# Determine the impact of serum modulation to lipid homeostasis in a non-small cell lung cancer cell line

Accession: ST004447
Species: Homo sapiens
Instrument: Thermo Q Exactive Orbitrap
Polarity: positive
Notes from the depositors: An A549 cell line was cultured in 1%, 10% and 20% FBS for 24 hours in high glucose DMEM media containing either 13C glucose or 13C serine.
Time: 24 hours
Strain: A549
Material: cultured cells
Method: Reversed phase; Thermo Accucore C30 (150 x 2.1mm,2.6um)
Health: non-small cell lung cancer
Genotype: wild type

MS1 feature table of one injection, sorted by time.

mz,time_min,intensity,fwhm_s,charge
883.806,23.50,6.4e5,12,1
811.747,23.50,4.2e5,7,-
910.756,23.50,3.6e5,6,1
860.769,23.50,3.3e5,16,-
916.776,23.50,2.2e5,6,1
920.709,23.50,1.8e5,6,1
888.822,23.50,1.5e5,10,-
333.299,23.50,1.2e5,14,-
941.817,23.51,4.2e5,21,-
943.823,23.51,1.8e5,14,-
880.735,23.51,1.7e5,25,1
947.837,23.51,1.2e5,12,-
394.196,23.51,1.2e5,68,-
1030.860,23.52,4.6e5,11,-
945.831,23.52,1.2e5,12,-
1129.314,23.53,5.1e5,9,2
887.819,23.53,2.8e5,10,-
889.826,23.53,1.6e5,10,-
1128.814,23.54,2.1e5,8,-
867.792,23.54,1.7e5,16,1
868.735,23.54,1.2e5,4,-
1031.864,23.55,6.7e5,16,1
371.162,23.55,1.1e5,13,-
1015.881,23.55,1.1e5,8,-
1011.868,23.57,2.0e5,10,1
1008.858,23.58,2.7e5,12,-
1010.864,23.58,1.7e5,10,-
588.316,23.58,1.2e5,11,-
993.849,23.59,1.5e5,18,-
764.618,23.59,1.1e5,14,-
936.801,23.60,1.9e5,11,1
991.841,23.61,1.6e5,12,1
910.785,23.64,1.1e5,9,-
1052.862,23.65,1.2e5,5,-
1034.873,23.66,1.6e5,26,-
958.781,23.67,9.8e5,7,1
974.756,23.67,2.8e5,7,1
889.795,23.68,4.2e5,28,1
886.786,23.68,1.9e5,10,-
716.199,23.68,1.4e5,149,-
